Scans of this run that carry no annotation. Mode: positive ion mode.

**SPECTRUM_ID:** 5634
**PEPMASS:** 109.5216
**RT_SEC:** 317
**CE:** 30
mass,Abund
42.034,19
68.993,10
77.001,6
77.999,100
82.997,5
87.004,64
89.008,57
90.008,5
98.014,22
$$$$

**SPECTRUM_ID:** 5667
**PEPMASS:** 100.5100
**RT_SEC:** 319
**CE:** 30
mass,Abund
59.060,100
60.044,12
$$$$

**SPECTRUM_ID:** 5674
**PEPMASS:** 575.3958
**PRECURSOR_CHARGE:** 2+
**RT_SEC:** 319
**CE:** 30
mass,Abund
123.117,9
133.086,28
135.117,5
137.133,4
149.133,4
155.071,4
177.113,9
239.236,5
263.237,6
309.279,100
310.282,14
$$$$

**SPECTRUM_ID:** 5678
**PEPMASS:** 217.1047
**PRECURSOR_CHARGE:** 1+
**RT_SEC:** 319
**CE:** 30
mass,Abund
69.070,3
101.013,2
135.927,4
217.105,100
$$$$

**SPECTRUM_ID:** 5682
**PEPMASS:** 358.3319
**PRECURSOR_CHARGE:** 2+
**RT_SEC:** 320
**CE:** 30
mass,Abund
81.069,1
95.085,1
106.086,1
115.964,3
117.960,3
134.081,1
158.986,1
164.152,1
286.311,3
312.326,6
317.808,1
358.331,100
$$$$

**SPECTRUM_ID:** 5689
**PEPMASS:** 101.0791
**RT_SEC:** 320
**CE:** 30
mass,Abund
59.060,100
60.044,14
101.079,57
$$$$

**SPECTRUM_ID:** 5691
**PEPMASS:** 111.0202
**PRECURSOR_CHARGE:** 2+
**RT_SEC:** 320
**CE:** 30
mass,Abund
69.994,7
78.999,43
83.997,15
88.004,24
90.507,100
91.009,6
91.505,9
99.512,58
100.510,5
111.020,55
115.964,12
131.534,4
133.975,7
138.980,8
$$$$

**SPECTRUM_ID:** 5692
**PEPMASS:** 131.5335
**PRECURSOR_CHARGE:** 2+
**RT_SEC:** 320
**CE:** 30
mass,Abund
69.994,4
78.999,14
86.096,31
88.004,15
90.507,97
91.009,6
91.505,10
99.512,75
100.014,5
100.510,8
111.020,100
111.522,9
112.018,13
115.964,4
131.533,10
$$$$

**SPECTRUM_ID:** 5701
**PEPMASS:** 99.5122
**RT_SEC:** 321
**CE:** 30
mass,Abund
58.029,82
69.034,100
72.044,58
72.081,60
82.065,58
83.012,44
$$$$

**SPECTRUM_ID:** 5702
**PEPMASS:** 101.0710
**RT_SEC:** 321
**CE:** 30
mass,Abund
59.060,100
60.044,13
101.071,36
$$$$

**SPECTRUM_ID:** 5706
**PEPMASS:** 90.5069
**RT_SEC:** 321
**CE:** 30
mass,Abund
44.049,100
72.804,4
$$$$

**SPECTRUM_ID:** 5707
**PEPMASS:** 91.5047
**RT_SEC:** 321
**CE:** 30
mass,Abund
48.535,100
49.325,82
74.179,90
83.879,87
88.739,84
$$$$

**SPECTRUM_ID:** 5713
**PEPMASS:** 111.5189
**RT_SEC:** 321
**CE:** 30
mass,Abund
42.034,27
69.994,12
70.992,5
78.999,100
79.997,37
83.997,35
84.995,12
88.004,59
89.002,21
91.009,11
98.000,10
98.998,4
100.014,9
$$$$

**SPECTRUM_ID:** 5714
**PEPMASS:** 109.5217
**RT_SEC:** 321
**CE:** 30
mass,Abund
42.034,18
68.993,10
77.001,5
77.999,100
82.997,6
87.004,62
89.008,61
90.009,5
98.014,25
$$$$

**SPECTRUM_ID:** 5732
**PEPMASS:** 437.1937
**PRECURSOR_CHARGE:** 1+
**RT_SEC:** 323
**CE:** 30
mass,Abund
303.120,1
437.193,100
$$$$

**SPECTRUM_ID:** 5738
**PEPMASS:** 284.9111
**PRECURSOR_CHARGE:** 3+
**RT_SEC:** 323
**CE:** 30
mass,Abund
95.086,6
97.101,5
98.962,4
116.972,15
133.087,4
139.987,11
215.889,29
220.869,14
233.900,48
238.880,8
243.884,100
256.916,30
261.895,39
284.911,44
$$$$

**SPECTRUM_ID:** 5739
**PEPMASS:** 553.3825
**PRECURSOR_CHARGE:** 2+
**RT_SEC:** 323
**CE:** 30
mass,Abund
133.086,34
155.071,5
177.112,8
239.150,6
309.279,100
310.282,14
326.306,6
$$$$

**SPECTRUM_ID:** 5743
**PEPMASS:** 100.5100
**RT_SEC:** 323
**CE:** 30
mass,Abund
59.060,100
60.044,14
$$$$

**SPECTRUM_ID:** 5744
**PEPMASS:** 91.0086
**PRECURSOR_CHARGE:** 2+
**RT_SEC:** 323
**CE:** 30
mass,Abund
41.821,68
61.344,65
88.004,100
114.054,68
139.097,68
$$$$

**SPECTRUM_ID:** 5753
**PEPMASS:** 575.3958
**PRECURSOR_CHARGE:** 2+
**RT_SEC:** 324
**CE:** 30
mass,Abund
123.117,4
133.086,23
155.071,6
177.112,5
309.279,100
310.283,12
$$$$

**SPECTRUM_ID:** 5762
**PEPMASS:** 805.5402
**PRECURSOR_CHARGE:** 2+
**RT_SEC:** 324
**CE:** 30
mass,Abund
177.112,9
184.074,9
311.295,100
312.297,12
$$$$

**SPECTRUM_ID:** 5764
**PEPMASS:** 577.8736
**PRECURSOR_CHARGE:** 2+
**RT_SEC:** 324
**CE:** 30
mass,Abund
121.102,8
123.117,8
124.007,11
133.086,15
135.117,8
137.133,5
177.113,7
191.042,5
239.237,6
247.242,5
265.045,16
265.253,8
309.279,100
310.282,17
313.271,5
334.240,23
335.244,28
336.239,5
349.263,4
352.251,22
353.257,22
354.252,5
367.272,4
559.457,9
653.337,7
697.353,4
741.390,7
829.438,76
830.445,22
873.453,17
874.474,8
917.570,6
961.610,13
1005.634,9
1137.698,13
$$$$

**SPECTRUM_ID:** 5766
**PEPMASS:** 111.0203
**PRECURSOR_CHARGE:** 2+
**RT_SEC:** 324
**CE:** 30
mass,Abund
69.994,8
78.999,43
83.997,14
88.004,26
90.507,100
91.009,5
91.505,9
99.512,64
100.510,5
111.020,56
115.964,13
131.534,5
133.975,6
138.980,7
$$$$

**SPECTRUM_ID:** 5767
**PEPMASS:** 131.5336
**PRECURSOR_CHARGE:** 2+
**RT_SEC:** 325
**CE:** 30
mass,Abund
78.999,14
86.096,28
88.004,15
90.507,91
91.009,5
91.505,12
99.512,71
100.014,5
100.510,8
111.020,100
111.522,8
112.018,11
115.964,4
131.533,11
$$$$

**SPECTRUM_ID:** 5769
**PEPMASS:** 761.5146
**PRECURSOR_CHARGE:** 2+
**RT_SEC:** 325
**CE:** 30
mass,Abund
184.073,100
185.077,9
311.295,30
$$$$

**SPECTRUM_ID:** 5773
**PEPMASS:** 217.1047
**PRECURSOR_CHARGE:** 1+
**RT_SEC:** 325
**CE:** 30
mass,Abund
59.968,2
135.926,5
176.953,2
217.105,100
$$$$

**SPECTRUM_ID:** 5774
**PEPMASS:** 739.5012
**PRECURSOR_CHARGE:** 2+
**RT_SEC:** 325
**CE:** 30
mass,Abund
177.112,10
304.265,5
306.279,21
311.295,100
312.298,16
433.234,4
$$$$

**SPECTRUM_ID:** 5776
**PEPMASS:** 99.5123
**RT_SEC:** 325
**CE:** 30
mass,Abund
58.029,100
69.034,65
72.045,45
83.086,64
$$$$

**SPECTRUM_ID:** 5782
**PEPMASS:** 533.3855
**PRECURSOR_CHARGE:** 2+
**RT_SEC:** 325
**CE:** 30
mass,Abund
121.101,4
133.086,37
177.113,8
309.279,100
310.282,13
460.332,9
741.383,15
785.418,8
873.558,5
1049.650,5
$$$$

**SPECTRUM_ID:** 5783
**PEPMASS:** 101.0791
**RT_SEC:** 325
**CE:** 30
mass,Abund
59.060,100
60.044,12
101.079,45
$$$$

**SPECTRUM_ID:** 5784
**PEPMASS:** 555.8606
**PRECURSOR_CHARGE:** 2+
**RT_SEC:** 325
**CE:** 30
mass,Abund
121.101,4
133.086,25
135.117,4
177.113,6
258.230,4
309.279,100
310.281,16
313.275,10
653.335,4
785.414,65
786.415,17
829.430,19
830.443,5
873.564,6
917.582,7
961.605,6
1093.688,9
$$$$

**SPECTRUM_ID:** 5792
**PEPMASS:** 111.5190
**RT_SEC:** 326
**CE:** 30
mass,Abund
42.034,27
69.994,12
70.992,4
78.999,100
79.997,40
83.997,33
84.994,12
88.004,57
89.002,24
91.009,15
93.002,5
98.000,11
98.998,5
100.014,10
$$$$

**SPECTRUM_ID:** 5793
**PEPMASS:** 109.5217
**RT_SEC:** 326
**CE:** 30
mass,Abund
42.034,24
68.993,15
77.001,6
77.999,100
82.997,13
86.006,5
87.004,56
89.008,61
98.014,25
$$$$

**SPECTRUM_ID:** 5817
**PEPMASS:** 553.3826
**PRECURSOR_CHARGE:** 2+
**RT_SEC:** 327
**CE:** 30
mass,Abund
133.086,27
155.070,7
177.112,6
309.279,100
310.283,17
$$$$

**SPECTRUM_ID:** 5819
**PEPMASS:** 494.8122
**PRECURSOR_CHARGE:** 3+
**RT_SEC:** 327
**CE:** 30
mass,Abund
155.011,69
189.415,20
193.961,23
195.003,27
241.574,20
268.945,25
282.957,29
309.277,100
340.294,32
363.790,57
377.072,54
404.815,38
408.788,44
426.790,25
494.817,26
532.463,23
1010.842,24
$$$$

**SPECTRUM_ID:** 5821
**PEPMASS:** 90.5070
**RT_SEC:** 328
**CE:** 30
mass,Abund
44.050,100
$$$$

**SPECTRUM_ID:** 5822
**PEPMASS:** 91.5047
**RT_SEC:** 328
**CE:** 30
mass,Abund
40.074,71
40.527,64
41.915,64
45.053,100
62.724,71
$$$$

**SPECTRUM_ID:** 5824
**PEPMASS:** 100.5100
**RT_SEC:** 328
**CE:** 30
mass,Abund
59.060,100
60.044,12
$$$$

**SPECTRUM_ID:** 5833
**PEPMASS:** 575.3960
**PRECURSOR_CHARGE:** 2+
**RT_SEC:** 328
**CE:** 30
mass,Abund
121.101,7
123.117,9
133.086,22
135.117,5
155.070,4
177.112,5
239.238,5
263.237,7
309.279,100
310.282,12
334.243,5
352.251,5
575.399,8
$$$$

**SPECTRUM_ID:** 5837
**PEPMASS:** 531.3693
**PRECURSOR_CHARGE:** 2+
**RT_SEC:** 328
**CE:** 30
mass,Abund
111.044,5
133.086,26
155.070,8
177.113,8
309.279,100
310.282,16
$$$$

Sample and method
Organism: Lacticaseibacillus casei
MS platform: Thermo Orbitrap Exploris 120
Sample: treatment: hydrogen peroxide oxidative stress; medium: MRS; material: bacterial cells; dose: 1.5 mM; genotype: wild type; method: positive ion mode, reversed phase; time: 2 hours
Dataset: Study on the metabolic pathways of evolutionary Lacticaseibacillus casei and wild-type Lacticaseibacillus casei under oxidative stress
